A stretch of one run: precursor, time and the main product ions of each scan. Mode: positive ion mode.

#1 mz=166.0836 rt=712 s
166.084 100
73.065 79
59.049 23
142.967 15
124.956 12
111.021 10
79.953 6
51.056 6
50.942 6

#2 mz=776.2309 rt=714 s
73.047 100
355.069 99
285.010 70
281.051 59
223.063 51
299.061 50
341.017 40
268.979 36
149.045 35
359.029 28
356.069 13
225.043 12
75.026 9
582.852 8
190.838 8
370.154 8
528.973 7
157.811 7
362.739 7
121.982 7
111.885 6

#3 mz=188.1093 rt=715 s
69.045 100
75.026 46
145.059 35
188.108 11
105.954 10
106.904 10
169.096 5
147.930 5
77.022 5
153.092 4

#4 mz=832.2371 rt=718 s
221.084 100
281.051 87
355.069 87
73.047 83
149.045 79
285.008 56
299.061 48
225.043 31
268.978 26
239.095 26
341.018 23
184.073 6
643.852 6
91.057 6
356.070 6
543.165 6
251.233 5
175.982 5
138.926 5
120.841 5
93.088 4
58.030 4

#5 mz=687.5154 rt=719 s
75.026 100
117.073 28
286.219 13
226.180 6
93.036 4
300.198 3
505.982 3
328.264 3

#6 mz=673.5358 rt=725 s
75.026 100
117.073 29
286.219 19
304.230 11
328.267 9
93.037 6

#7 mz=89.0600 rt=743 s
70.065 100
72.044 96
64.010 46
61.002 44
69.010 39

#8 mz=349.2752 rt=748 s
230.211 100
75.026 64
77.023 37
288.221 23
231.214 23
76.025 11
89.042 6
301.837 5
76.029 5
77.923 4
102.033 4

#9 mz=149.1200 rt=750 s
73.065 100
59.049 45
121.028 8

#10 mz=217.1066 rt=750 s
217.105 100
155.070 46
173.080 37
111.044 24
184.825 5

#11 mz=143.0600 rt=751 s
143.063 100
69.045 64
75.026 21
110.142 13

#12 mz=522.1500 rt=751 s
281.051 100
149.045 50
299.061 44
344.973 16
73.047 12
221.084 10
282.050 4
326.964 4
415.027 4
513.490 4
251.221 3
105.004 3
264.179 3

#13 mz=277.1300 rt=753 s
157.049 100
129.018 26
115.039 25
101.945 5
145.971 5
105.017 4
174.015 4
57.993 4

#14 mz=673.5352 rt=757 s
75.026 100
117.073 34
286.219 23
304.229 10
328.265 9
93.036 7

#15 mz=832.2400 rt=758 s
221.084 100
73.047 81
281.050 80
355.068 69
149.045 63
285.009 47
299.060 46
225.042 25
341.016 21
268.979 20
239.094 20
356.071 12
359.028 11
344.977 10
222.085 9
91.057 8
167.055 8
209.011 6
282.052 4
221.105 4
355.110 3
227.022 3

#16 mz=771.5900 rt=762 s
360.238 100
149.045 54
361.240 15
328.267 7
167.055 7
286.220 6
221.085 6
543.062 5
652.242 4
304.756 4
471.517 4
369.066 4
284.053 4
75.026 4
203.777 3
162.019 3
79.929 3
100.869 3

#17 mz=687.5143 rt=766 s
75.026 100
117.073 32
226.181 10
286.221 9
328.266 6
304.229 3

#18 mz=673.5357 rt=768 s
75.026 100
117.073 31
286.219 20
304.229 9
328.266 9
93.037 6
89.041 4

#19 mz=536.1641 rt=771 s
281.050 100
149.045 68
299.059 49
73.046 32
344.977 22
341.017 8
494.451 8
77.880 6
153.114 5

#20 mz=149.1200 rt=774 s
73.065 100
59.049 53
121.028 24
105.033 9
128.858 6
64.044 5

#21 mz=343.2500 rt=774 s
75.026 100
117.073 24
301.141 21
302.145 7
284.204 5
256.210 4
93.037 4
76.025 4
95.085 3
89.041 3

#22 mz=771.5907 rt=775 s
360.237 100
149.045 52
328.266 16
361.240 16
286.221 12
75.026 5
221.085 4
167.055 4

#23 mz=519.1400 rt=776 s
281.051 100
149.045 77
299.061 55
73.047 40
221.085 21
344.976 17
225.042 6
167.056 5
282.051 5
300.061 5
341.015 4
281.082 4
75.026 3
280.321 3

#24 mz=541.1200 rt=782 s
541.120 100
283.048 72
301.059 43
285.046 39
284.049 39
149.045 36
151.041 30
282.051 24
303.057 22
302.059 21
281.051 19
419.032 17
348.970 14
150.044 13
300.062 13
346.973 13
223.082 10
299.062 9
347.973 9
418.035 8
420.032 7
345.012 7

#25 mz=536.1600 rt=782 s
281.051 100
149.045 63
299.061 46
73.047 20
221.084 15
344.976 12
326.965 8
282.051 8
223.063 8
341.017 7
167.055 5
225.042 4
300.062 4
415.037 4
147.065 3
359.028 3

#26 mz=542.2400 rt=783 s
283.048 100
284.049 94
285.047 86
302.060 59
149.045 58
301.058 56
151.041 55
303.057 47
282.052 37
286.049 34
150.045 31
420.034 27
304.058 27
300.061 27
348.972 26
419.033 22
152.043 19
349.972 18
223.082 17
347.974 16
418.035 16
281.051 16

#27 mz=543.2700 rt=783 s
285.046 100
284.049 67
283.048 65
303.057 60
151.042 52
301.060 49
302.060 40
286.049 37
149.045 18
287.043 17
421.031 15
150.044 12
367.241 12
468.732 11
242.070 10
463.898 10
265.221 9
233.949 9
88.920 9

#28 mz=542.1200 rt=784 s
542.120 100
283.048 28
284.048 25
285.046 24
151.041 18
302.059 18
303.057 16
149.045 15
301.059 14
286.047 10
282.052 10
150.044 9
420.032 8
304.058 7
348.973 6
347.974 6
300.062 6
349.973 6
419.034 5
346.975 4
223.082 4
281.051 4

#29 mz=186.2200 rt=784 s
167.099 100
69.045 80
143.063 63
186.221 42
75.026 41
168.102 31
145.059 16
80.053 7
65.975 6

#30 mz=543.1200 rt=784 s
543.118 100
285.046 13
303.055 9
284.048 8
283.048 8
151.041 6
286.046 6
149.045 5
301.059 5
302.060 5
348.971 3
349.971 2
334.985 2
153.037 1
350.973 1
506.856 1
108.066 1
152.043 1

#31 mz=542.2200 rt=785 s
284.049 100
283.048 85
285.046 80
302.059 55
151.041 52
303.058 45
301.060 43
149.045 38
286.047 35
282.051 33
420.036 27
150.044 25
348.971 23
300.063 20
347.975 20
304.058 19
419.032 15
344.017 14
330.963 14
349.972 14
223.082 14
167.056 8

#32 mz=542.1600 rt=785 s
284.049 100
283.048 93
285.047 74
151.041 61
302.059 59
301.059 58
149.045 53
286.047 47
303.057 42
282.052 42
348.970 29
420.036 28
150.045 26
304.057 22
419.031 21
349.972 20
345.014 19
223.083 17
300.063 16
347.975 15
281.051 10
418.039 8

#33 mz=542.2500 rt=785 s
283.049 100
284.049 100
151.041 87
285.046 77
149.045 72
302.060 56
73.046 51
303.056 45
150.044 45
301.059 43
286.047 30
75.043 15
282.051 15
300.060 11
345.016 11
348.974 10
223.082 10
304.058 9
281.052 9
221.084 8
152.043 8
349.970 8

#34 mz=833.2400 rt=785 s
221.084 100
73.047 86
281.051 82
149.045 64
355.069 64
285.009 45
299.061 37
225.043 29
239.094 23
356.070 22
222.085 20
268.978 20
341.018 19
282.051 16
359.027 10
167.056 10
91.057 10
300.062 8
286.010 8
344.976 8
342.018 7
209.011 6

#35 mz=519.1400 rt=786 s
281.051 100
149.045 76
299.061 48
73.047 38
221.084 17
344.975 16
282.051 12
167.055 9
326.965 8
225.043 6
341.017 6
300.061 6
223.063 6
91.057 4
163.060 3
239.095 3
283.030 3
359.029 3

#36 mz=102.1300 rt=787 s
102.128 100
74.096 15
59.061 12
58.065 4

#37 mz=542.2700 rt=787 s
284.049 100
283.048 93
285.046 86
302.059 60
151.041 59
149.045 52
303.056 49
301.060 48
286.046 34
282.052 31
150.045 27
420.033 26
300.062 23
347.975 23
348.970 22
304.059 19
419.034 18
349.972 18
421.027 9
223.083 8
281.050 7
152.042 7

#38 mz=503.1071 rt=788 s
149.045 100
281.051 90
299.061 52
73.047 36
221.084 24
344.976 22
282.050 8
326.968 7
167.055 6
259.226 5
300.065 5
150.045 4
487.390 4
341.016 4
212.035 4
239.746 3
196.865 3
96.912 3

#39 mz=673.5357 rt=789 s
75.026 100
117.073 32
286.219 19
304.230 10
328.265 9
93.036 5
89.042 3

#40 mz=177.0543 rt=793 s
149.023 100
120.080 10
161.166 6

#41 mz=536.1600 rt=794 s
281.051 100
149.045 63
299.061 49
73.047 20
221.084 15
344.976 12
282.051 10
223.063 8
167.055 7
341.017 7
326.965 6
300.061 5
225.042 4
415.036 4
359.027 4

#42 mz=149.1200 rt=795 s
73.065 100
59.049 62
121.029 7
89.933 5

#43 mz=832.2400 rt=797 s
221.084 100
73.047 94
281.051 93
355.069 80
149.045 69
285.009 56
299.061 45
225.043 29
268.978 27
239.094 22
341.017 20
359.029 19
282.051 13
344.975 10
222.085 9
167.056 9
91.057 9
227.023 9
356.069 9
209.012 8
286.010 4
326.964 4

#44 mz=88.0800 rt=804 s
70.065 100

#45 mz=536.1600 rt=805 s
281.051 100
149.045 61
299.061 45
73.047 25
221.084 17
282.051 15
344.976 14
223.064 9
341.017 8
326.967 7
167.055 7
300.061 7
225.043 6

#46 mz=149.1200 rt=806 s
73.065 100
59.049 60
121.029 9
133.171 5
76.960 4
63.974 4

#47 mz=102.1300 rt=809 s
102.128 100
59.061 20
74.096 14
58.065 3

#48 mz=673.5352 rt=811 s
75.026 100
117.073 31
286.219 23
304.230 11
328.265 10
93.036 8
89.042 3

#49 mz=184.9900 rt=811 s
167.100 100
143.063 56
75.026 20
69.045 17
169.079 7

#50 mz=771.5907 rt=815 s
360.237 100
149.045 48
328.266 17
361.240 14
286.219 5
221.084 5
75.026 4
630.313 4
174.106 4
167.055 4
107.056 3
92.070 3
160.189 3

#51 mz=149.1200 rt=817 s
73.065 100
59.049 46
118.992 6
72.941 6
88.887 5

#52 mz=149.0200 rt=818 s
149.023 100
73.065 76
59.049 50
121.029 15
106.957 5
113.862 4
79.042 3
60.904 3

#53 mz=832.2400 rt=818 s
221.084 100
281.051 89
73.047 87
355.069 79
149.045 73
285.009 48
299.060 45
225.042 34
268.977 26
239.094 24
341.018 23
209.011 14
359.026 13
356.070 12
227.022 12
344.976 11
222.086 8
326.964 8
167.056 7
282.052 7
91.057 6
286.009 4

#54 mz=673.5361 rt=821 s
75.026 100
117.073 31
286.219 21
328.267 10
304.230 9
93.037 7

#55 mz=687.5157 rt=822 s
75.026 100
117.073 32
286.219 16
226.181 11
328.265 4
93.036 4
183.173 3
342.244 3

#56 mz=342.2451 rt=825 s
75.026 100
301.141 51
117.073 21
308.992 4
226.183 4
103.859 3
113.122 3

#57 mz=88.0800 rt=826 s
70.065 100
79.240 59
83.328 46
52.390 41
51.570 40

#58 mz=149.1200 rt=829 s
73.065 100
59.049 69
121.028 12
63.968 7
53.013 5

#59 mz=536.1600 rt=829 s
281.050 100
149.045 65
299.061 51
73.047 23
221.084 11
344.976 8
326.966 8
127.951 7
364.765 6
470.922 6
120.840 6
171.931 6
158.040 5
155.818 5
313.207 5
172.198 5

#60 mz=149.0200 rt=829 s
149.023 100
73.065 93
59.049 49
121.028 9
123.965 4
64.008 4
105.033 4
86.027 3

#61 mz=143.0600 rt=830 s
143.064 100
69.045 55
115.082 13
63.087 9

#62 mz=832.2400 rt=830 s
221.084 100
281.051 82
73.047 71
355.069 67
149.045 60
285.009 43
299.060 37
225.042 30
268.977 28
239.095 23
341.017 19
359.027 14
222.086 12
209.011 10
282.052 10
344.975 9
167.055 6
91.057 6
221.104 5
326.967 4
400.982 4
356.069 3

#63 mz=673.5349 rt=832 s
75.026 100
117.073 29
286.219 19
328.266 10
304.230 9
93.036 6
89.041 3

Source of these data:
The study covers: Bacteria, Fungi
MS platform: Q Exactive Plus
Study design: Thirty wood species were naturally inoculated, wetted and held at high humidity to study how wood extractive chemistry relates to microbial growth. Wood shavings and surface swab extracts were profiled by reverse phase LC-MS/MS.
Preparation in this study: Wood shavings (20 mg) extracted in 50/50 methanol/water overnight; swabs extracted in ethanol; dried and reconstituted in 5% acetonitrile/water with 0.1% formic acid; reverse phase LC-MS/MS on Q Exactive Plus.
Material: wood shavings extract
Extract: 50% methanol soak
Method: reverse phase LC-MS/MS, Q Exactive Plus
Study: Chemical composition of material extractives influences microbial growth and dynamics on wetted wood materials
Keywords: metabolomics, built environment, wood
Repository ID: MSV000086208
